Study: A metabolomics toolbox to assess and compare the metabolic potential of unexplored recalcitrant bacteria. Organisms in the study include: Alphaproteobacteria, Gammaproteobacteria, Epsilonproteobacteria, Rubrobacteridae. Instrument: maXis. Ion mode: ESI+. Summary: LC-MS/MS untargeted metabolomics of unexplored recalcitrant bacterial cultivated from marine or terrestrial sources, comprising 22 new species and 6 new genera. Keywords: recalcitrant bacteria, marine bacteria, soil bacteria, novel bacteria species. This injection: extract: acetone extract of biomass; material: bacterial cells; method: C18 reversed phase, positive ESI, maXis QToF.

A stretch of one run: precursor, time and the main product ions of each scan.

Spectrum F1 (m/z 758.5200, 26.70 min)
very strong (>50%) at m/z 758.5157.
medium (5-20%) at m/z 309.2798.
weak (<5%) at m/z 69.0698 / 310.2828 / 311.2845 / 756.0375 / 756.5403.

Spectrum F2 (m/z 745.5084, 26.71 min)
very strong (>50%) at m/z 745.5079.
weak (<5%) at m/z 283.2644 / 309.2795.

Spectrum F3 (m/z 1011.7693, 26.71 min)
very strong (>50%) at m/z 1011.7673.

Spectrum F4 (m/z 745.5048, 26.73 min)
very strong (>50%) at m/z 745.5057.
weak (<5%) at m/z 283.2646 / 309.2780.

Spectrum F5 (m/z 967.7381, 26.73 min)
very strong (>50%) at m/z 967.7392.

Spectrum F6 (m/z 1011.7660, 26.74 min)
very strong (>50%) at m/z 1011.7660.

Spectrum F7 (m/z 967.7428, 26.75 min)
very strong (>50%) at m/z 967.7410.

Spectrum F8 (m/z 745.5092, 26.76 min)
very strong (>50%) at m/z 745.5073.
medium (5-20%) at m/z 283.2628.
weak (<5%) at m/z 309.2795.

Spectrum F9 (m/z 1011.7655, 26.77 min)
very strong (>50%) at m/z 1011.7677.

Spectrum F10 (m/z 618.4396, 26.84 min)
very strong (>50%) at m/z 618.4395.

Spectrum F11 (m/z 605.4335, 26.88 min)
very strong (>50%) at m/z 605.4274.
strong (20-50%) at m/z 265.9630.
medium (5-20%) at m/z 90.9772 / 129.9877 / 226.9526.

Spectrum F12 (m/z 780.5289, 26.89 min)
very strong (>50%) at m/z 780.5286.
medium (5-20%) at m/z 309.2798.
weak (<5%) at m/z 778.5536.

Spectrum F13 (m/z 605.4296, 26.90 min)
very strong (>50%) at m/z 605.4279.
medium (5-20%) at m/z 90.9766 / 226.9516 / 265.9623.

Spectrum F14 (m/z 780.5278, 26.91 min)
very strong (>50%) at m/z 780.5276.
medium (5-20%) at m/z 309.2786.
weak (<5%) at m/z 310.2813 / 778.5512.

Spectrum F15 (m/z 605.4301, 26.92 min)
very strong (>50%) at m/z 605.4304.
medium (5-20%) at m/z 226.9512 / 265.9627.
weak (<5%) at m/z 90.9765 / 129.9888.

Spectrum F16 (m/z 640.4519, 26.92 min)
very strong (>50%) at m/z 640.4509.
medium (5-20%) at m/z 605.4294.

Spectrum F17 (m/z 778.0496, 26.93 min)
very strong (>50%) at m/z 309.2794.
strong (20-50%) at m/z 310.2827.
medium (5-20%) at m/z 778.0539.

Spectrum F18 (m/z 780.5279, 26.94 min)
very strong (>50%) at m/z 780.5273.
medium (5-20%) at m/z 309.2791.
weak (<5%) at m/z 310.2840 / 778.5542.

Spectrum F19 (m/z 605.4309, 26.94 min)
very strong (>50%) at m/z 605.4279.
medium (5-20%) at m/z 226.9513 / 265.9616.
weak (<5%) at m/z 90.9765.

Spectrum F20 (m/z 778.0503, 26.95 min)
very strong (>50%) at m/z 309.2781.
strong (20-50%) at m/z 778.0480.
medium (5-20%) at m/z 310.2814.

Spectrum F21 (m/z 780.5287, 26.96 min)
very strong (>50%) at m/z 780.5278.
medium (5-20%) at m/z 309.2795.
weak (<5%) at m/z 310.2834 / 778.0525 / 778.5524.

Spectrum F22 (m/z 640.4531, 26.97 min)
very strong (>50%) at m/z 640.4518.
weak (<5%) at m/z 283.2621.

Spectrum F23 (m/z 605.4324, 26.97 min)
very strong (>50%) at m/z 605.4291.
medium (5-20%) at m/z 226.9510 / 265.9621.
weak (<5%) at m/z 90.9764 / 129.9879.

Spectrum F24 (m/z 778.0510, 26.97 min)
very strong (>50%) at m/z 309.2792.
strong (20-50%) at m/z 778.0464.
medium (5-20%) at m/z 83.0853 / 310.2827.

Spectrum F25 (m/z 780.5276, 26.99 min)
very strong (>50%) at m/z 780.5281.
medium (5-20%) at m/z 309.2792.
weak (<5%) at m/z 310.2837 / 778.0526 / 778.5533.

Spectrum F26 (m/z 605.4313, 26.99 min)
very strong (>50%) at m/z 605.4297.
medium (5-20%) at m/z 265.9627.
weak (<5%) at m/z 90.9765 / 129.9882 / 226.9512.

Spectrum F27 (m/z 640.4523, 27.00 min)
very strong (>50%) at m/z 640.4517.
weak (<5%) at m/z 605.4295.

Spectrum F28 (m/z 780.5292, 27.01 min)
very strong (>50%) at m/z 780.5280.
medium (5-20%) at m/z 309.2794.
weak (<5%) at m/z 310.2829 / 778.0485 / 778.5515.

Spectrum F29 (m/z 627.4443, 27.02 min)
very strong (>50%) at m/z 627.4437.
medium (5-20%) at m/z 626.4366.
weak (<5%) at m/z 626.9387.

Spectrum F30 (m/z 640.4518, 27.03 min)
very strong (>50%) at m/z 640.4525.

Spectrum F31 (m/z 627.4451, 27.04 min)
very strong (>50%) at m/z 627.4445.
medium (5-20%) at m/z 626.4388.
weak (<5%) at m/z 626.9396.

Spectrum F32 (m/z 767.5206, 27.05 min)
very strong (>50%) at m/z 767.5201.
medium (5-20%) at m/z 90.9770 / 226.9510 / 362.9286 / 765.5380.

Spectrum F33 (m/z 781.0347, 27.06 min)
very strong (>50%) at m/z 781.0299.
medium (5-20%) at m/z 309.2800.
weak (<5%) at m/z 310.2815 / 778.5529.

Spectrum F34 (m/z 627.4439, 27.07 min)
very strong (>50%) at m/z 627.4445.
weak (<5%) at m/z 311.2954.

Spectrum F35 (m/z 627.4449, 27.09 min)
very strong (>50%) at m/z 627.4442.
weak (<5%) at m/z 311.2955.

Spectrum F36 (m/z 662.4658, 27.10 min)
very strong (>50%) at m/z 662.4650.
medium (5-20%) at m/z 627.4431.
weak (<5%) at m/z 627.9467.

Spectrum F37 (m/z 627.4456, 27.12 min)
very strong (>50%) at m/z 627.4445.
weak (<5%) at m/z 626.4377 / 626.9376.

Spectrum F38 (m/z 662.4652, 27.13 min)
very strong (>50%) at m/z 662.4656.
medium (5-20%) at m/z 627.4471.
weak (<5%) at m/z 627.9441.

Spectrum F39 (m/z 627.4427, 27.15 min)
very strong (>50%) at m/z 627.4443.
weak (<5%) at m/z 626.4355 / 626.9388.

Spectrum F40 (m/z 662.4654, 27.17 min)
very strong (>50%) at m/z 662.4655.
weak (<5%) at m/z 309.2789 / 627.4448 / 627.9481.

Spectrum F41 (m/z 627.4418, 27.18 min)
very strong (>50%) at m/z 627.4437.
weak (<5%) at m/z 626.4333.

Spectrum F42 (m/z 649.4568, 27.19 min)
very strong (>50%) at m/z 649.4559.
medium (5-20%) at m/z 648.4529.
weak (<5%) at m/z 648.9475.

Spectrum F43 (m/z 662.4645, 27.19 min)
very strong (>50%) at m/z 662.4647.
weak (<5%) at m/z 256.9630 / 309.2796 / 627.4442 / 627.9464.

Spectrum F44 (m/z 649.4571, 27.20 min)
very strong (>50%) at m/z 649.4563.
weak (<5%) at m/z 647.4381.

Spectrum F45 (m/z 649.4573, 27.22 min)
very strong (>50%) at m/z 649.4572.
weak (<5%) at m/z 648.4500 / 648.9498.

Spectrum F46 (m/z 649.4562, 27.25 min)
very strong (>50%) at m/z 649.4568.
weak (<5%) at m/z 226.9520 / 309.2792 / 311.2938.

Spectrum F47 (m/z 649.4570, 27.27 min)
very strong (>50%) at m/z 649.4570.
weak (<5%) at m/z 309.2800 / 311.2956.

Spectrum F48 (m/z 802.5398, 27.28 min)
very strong (>50%) at m/z 802.5405.
medium (5-20%) at m/z 309.2796.
weak (<5%) at m/z 800.0668.

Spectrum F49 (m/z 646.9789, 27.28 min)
very strong (>50%) at m/z 309.2790 / 311.2947.

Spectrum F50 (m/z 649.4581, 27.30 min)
very strong (>50%) at m/z 649.4567.
weak (<5%) at m/z 226.9526 / 309.2809 / 311.2952.

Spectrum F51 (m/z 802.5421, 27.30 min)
very strong (>50%) at m/z 802.5410.
medium (5-20%) at m/z 309.2788.
weak (<5%) at m/z 800.5678.

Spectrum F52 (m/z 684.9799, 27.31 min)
very strong (>50%) at m/z 684.9800.
strong (20-50%) at m/z 649.4570 / 649.9594.
medium (5-20%) at m/z 650.4592.

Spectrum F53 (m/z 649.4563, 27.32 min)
very strong (>50%) at m/z 649.4569.
weak (<5%) at m/z 309.2786 / 311.2940.

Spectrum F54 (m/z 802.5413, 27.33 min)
very strong (>50%) at m/z 802.5407.
medium (5-20%) at m/z 309.2785.
weak (<5%) at m/z 310.2807 / 800.0631.

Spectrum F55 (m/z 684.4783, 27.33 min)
very strong (>50%) at m/z 684.4774.
medium (5-20%) at m/z 649.4575 / 649.9591.
weak (<5%) at m/z 650.4643.

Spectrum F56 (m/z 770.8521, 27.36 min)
very strong (>50%) at m/z 90.9767 / 226.9517.
strong (20-50%) at m/z 362.9267 / 430.9142.
medium (5-20%) at m/z 158.9645 / 294.9390 / 498.9025.
weak (<5%) at m/z 227.9550 / 363.9313 / 566.8879.

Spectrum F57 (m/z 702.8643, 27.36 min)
very strong (>50%) at m/z 226.9519.
strong (20-50%) at m/z 90.9767 / 362.9271.
medium (5-20%) at m/z 158.9642 / 294.9397 / 430.9138.
weak (<5%) at m/z 227.9552.

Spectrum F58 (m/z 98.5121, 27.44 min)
very strong (>50%) at m/z 72.9368 / 77.9986 / 87.0040.
strong (20-50%) at m/z 81.9373 / 82.9966 / 88.0040.
medium (5-20%) at m/z 55.9344 / 57.9348 / 78.9989 / 96.0095.

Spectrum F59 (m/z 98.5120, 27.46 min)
very strong (>50%) at m/z 72.9371 / 77.9986 / 87.0040.
strong (20-50%) at m/z 81.9374 / 82.9961 / 88.0041.
medium (5-20%) at m/z 55.9342 / 78.9987 / 96.0098 / 97.0095.

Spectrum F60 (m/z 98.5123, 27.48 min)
very strong (>50%) at m/z 77.9987 / 87.0039.
strong (20-50%) at m/z 72.9368 / 82.9965.
medium (5-20%) at m/z 55.9341 / 68.9930 / 81.9373 / 88.0042 / 96.0093 / 96.9997.

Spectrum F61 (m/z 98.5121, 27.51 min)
very strong (>50%) at m/z 77.9987 / 87.0039.
strong (20-50%) at m/z 72.9368 / 81.9372 / 82.9965.
medium (5-20%) at m/z 55.9341 / 68.9936 / 78.9990 / 88.0044 / 96.0097.

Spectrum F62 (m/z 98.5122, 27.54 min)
very strong (>50%) at m/z 77.9987 / 87.0038.
strong (20-50%) at m/z 72.9369 / 81.9372 / 82.9964.
medium (5-20%) at m/z 55.9342 / 78.9990 / 88.0043 / 96.0097 / 97.0095.

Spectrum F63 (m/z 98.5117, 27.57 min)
very strong (>50%) at m/z 72.9370 / 77.9987 / 87.0040.
strong (20-50%) at m/z 81.9373 / 82.9965.
medium (5-20%) at m/z 55.9340 / 68.9933 / 88.0045 / 96.0095 / 97.0000.
